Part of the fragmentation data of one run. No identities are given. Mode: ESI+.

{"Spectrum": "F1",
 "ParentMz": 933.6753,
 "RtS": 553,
 "peaks": [[184.0699, 33], [506.4924, 43], [846.6989, 380], [854.6676, 32], [854.6957, 48], [885.8331, 33], [898.7807, 57], [915.8766, 108], [916.6190, 33], [933.6750, 1000]]}

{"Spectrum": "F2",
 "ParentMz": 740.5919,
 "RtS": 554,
 "peaks": [[313.2752, 81], [599.5013, 1000], [625.5112, 39], [722.7104, 90], [740.5988, 468]]}

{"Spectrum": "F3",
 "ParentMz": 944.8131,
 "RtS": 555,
 "peaks": [[184.0727, 130], [185.0776, 37], [186.0767, 25], [627.5382, 7], [686.5594, 9], [687.5721, 21], [688.5691, 16], [761.6455, 6], [843.7114, 8], [944.8123, 1000]]}

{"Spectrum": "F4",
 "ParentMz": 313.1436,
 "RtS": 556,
 "peaks": [[91.0559, 904], [121.0251, 34], [149.0230, 1000], [183.0946, 144], [192.9231, 42], [205.0856, 246], [205.0957, 131], [313.1433, 256]]}

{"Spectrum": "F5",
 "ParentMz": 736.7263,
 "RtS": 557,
 "peaks": [[184.0738, 1000], [185.0768, 316], [463.3810, 282], [465.3951, 726], [491.4068, 292], [493.4256, 997], [519.4393, 347], [521.4549, 226], [701.5708, 350], [736.7226, 850]]}

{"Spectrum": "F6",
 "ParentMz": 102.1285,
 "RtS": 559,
 "peaks": [[58.0686, 67], [60.0478, 501], [60.0844, 341], [74.0994, 44], [102.1294, 1000]]}

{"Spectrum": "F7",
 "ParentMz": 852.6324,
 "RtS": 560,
 "peaks": [[235.0972, 215], [794.6183, 833], [817.6115, 62], [820.5851, 34], [852.6414, 1000]]}

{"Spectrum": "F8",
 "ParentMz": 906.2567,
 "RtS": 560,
 "peaks": [[207.0320, 13], [221.0853, 35], [266.9990, 13], [281.0505, 46], [341.0181, 60], [355.0693, 131], [415.0364, 16], [429.0886, 203], [503.1090, 19], [906.2556, 1000]]}

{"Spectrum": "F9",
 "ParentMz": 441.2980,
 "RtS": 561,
 "peaks": [[197.0812, 441], [221.1156, 83], [232.0976, 46], [233.1121, 64], [237.1114, 87], [245.1320, 44], [263.1432, 48], [359.2168, 45], [423.2868, 166], [441.2985, 1000]]}

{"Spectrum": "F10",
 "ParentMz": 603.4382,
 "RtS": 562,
 "peaks": [[173.1300, 12], [175.1481, 12], [181.0863, 12], [197.0802, 228], [237.1118, 19], [539.3878, 12], [571.4084, 33], [585.4359, 34], [601.5145, 17], [603.4402, 1000]]}

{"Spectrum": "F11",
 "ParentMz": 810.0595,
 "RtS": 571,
 "peaks": [[88.1110, 63], [184.0735, 1000], [522.4768, 70], [553.5234, 43], [625.5176, 213], [626.5364, 137], [626.5875, 84], [750.5404, 83], [750.5591, 114], [750.5895, 100]]}

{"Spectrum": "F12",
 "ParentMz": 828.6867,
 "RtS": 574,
 "peaks": [[211.0966, 413], [613.5688, 60], [645.4861, 51], [769.4790, 51], [811.6553, 31], [828.6841, 1000]]}

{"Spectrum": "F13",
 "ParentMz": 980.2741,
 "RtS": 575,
 "peaks": [[221.0839, 35], [281.0503, 86], [341.0178, 44], [355.0673, 88], [415.0369, 24], [429.0870, 131], [503.1048, 109], [655.4905, 26], [963.7247, 298], [980.2751, 1000]]}

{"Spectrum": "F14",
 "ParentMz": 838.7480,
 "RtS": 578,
 "peaks": [[184.0739, 92], [493.4216, 124], [551.5034, 256], [623.5074, 85], [655.6196, 472], [761.5020, 241], [773.5416, 193], [778.6043, 83], [779.6092, 1000], [791.5480, 112]]}

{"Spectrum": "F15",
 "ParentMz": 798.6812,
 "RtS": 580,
 "peaks": [[149.0230, 235], [166.0614, 254], [181.0868, 479], [197.0804, 111], [221.1172, 188], [391.2838, 1000], [453.4319, 136], [542.4896, 700], [755.4959, 141], [781.6512, 826]]}

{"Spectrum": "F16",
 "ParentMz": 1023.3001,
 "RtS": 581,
 "peaks": [[59.0630, 26], [184.0734, 77], [185.0755, 12], [766.6024, 5], [963.6974, 18], [1023.3014, 1000]]}

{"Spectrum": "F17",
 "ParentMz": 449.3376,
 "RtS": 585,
 "peaks": [[59.0639, 536], [88.1164, 17], [414.2820, 31], [449.3347, 1000]]}

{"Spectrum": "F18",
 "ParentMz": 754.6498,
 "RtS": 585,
 "peaks": [[409.3871, 31], [467.4124, 88], [481.4254, 445], [495.4380, 952], [509.4552, 1000], [523.4723, 496], [537.4872, 299], [571.4620, 39], [613.5182, 113], [613.5551, 44]]}

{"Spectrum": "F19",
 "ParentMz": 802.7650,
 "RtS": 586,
 "peaks": [[184.0726, 1000], [185.0756, 130], [262.2528, 133], [264.2681, 107], [518.4886, 477], [520.5105, 393], [602.5685, 74], [627.5247, 105], [785.6698, 146], [802.7653, 315]]}

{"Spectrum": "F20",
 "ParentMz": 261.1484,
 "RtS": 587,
 "peaks": [[98.9778, 1000], [99.9827, 225], [140.0030, 281], [141.0061, 334], [141.0421, 463], [158.9983, 246], [159.0342, 335], [159.9987, 107], [226.1172, 127], [242.9881, 263]]}

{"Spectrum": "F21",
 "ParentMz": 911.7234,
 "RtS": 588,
 "peaks": [[59.0628, 17], [625.5202, 15], [627.5237, 36], [628.5350, 13], [810.5917, 75], [810.6302, 35], [829.5529, 22], [830.5512, 14], [832.5174, 34], [911.7273, 1000]]}

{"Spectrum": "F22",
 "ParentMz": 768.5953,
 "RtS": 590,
 "peaks": [[341.3036, 114], [494.4287, 54], [495.4390, 90], [496.4439, 84], [497.4477, 75], [509.4522, 43], [522.4608, 69], [523.4628, 129], [525.4794, 45], [627.5341, 1000]]}

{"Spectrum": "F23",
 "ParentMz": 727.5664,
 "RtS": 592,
 "peaks": [[197.0808, 126], [313.2731, 100], [314.2769, 98], [341.3051, 35], [426.3973, 36], [453.4268, 105], [454.4334, 142], [692.6558, 780], [709.5590, 38], [727.5603, 1000]]}

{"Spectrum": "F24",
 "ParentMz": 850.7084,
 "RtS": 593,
 "peaks": [[88.1142, 74], [167.0687, 30], [184.0746, 42], [505.4623, 35], [547.3412, 31], [763.6005, 133], [792.5858, 96], [815.6613, 43], [833.6692, 56], [850.6965, 1000]]}

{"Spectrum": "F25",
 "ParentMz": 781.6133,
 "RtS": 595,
 "peaks": [[197.0811, 393], [508.4409, 398], [509.4550, 555], [510.4597, 1000], [521.4532, 306], [522.4592, 567], [535.4688, 258], [536.4771, 621], [538.4916, 255], [781.6108, 652]]}

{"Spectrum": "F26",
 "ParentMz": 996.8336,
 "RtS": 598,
 "peaks": [[311.2375, 42], [339.2868, 50], [649.5131, 517], [650.5215, 887], [651.5246, 1000], [696.5035, 128], [697.5090, 198], [699.5367, 93], [979.7662, 306], [993.6149, 48]]}

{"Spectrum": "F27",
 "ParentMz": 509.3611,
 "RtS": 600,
 "peaks": [[177.1650, 37], [189.1680, 32], [197.0802, 437], [231.1003, 31], [237.1087, 39], [299.2757, 32], [459.3310, 45], [477.3328, 58], [491.3569, 49], [509.3600, 1000]]}

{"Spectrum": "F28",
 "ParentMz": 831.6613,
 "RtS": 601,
 "peaks": [[184.0726, 1000], [262.2537, 140], [575.5034, 121], [603.5319, 193], [603.5916, 137], [630.6097, 142], [631.6163, 478], [648.4993, 139], [799.6552, 182], [813.5535, 120]]}

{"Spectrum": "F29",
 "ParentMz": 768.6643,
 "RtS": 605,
 "peaks": [[149.1327, 34], [151.0755, 276], [205.1227, 33], [341.3064, 53], [495.4401, 200], [523.4702, 119], [551.5066, 90], [627.5336, 490], [751.6340, 133], [768.6646, 1000]]}

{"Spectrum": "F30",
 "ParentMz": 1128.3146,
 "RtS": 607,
 "peaks": [[221.0840, 34], [281.0503, 49], [295.1024, 18], [341.0180, 31], [355.0692, 120], [429.0879, 130], [503.1054, 44], [577.1256, 14], [1111.2816, 44], [1128.3101, 1000]]}

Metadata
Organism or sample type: Mus musculus
Sample: enos background: +/+; genotype: db/db; material: kidney; health: diabetic
Title: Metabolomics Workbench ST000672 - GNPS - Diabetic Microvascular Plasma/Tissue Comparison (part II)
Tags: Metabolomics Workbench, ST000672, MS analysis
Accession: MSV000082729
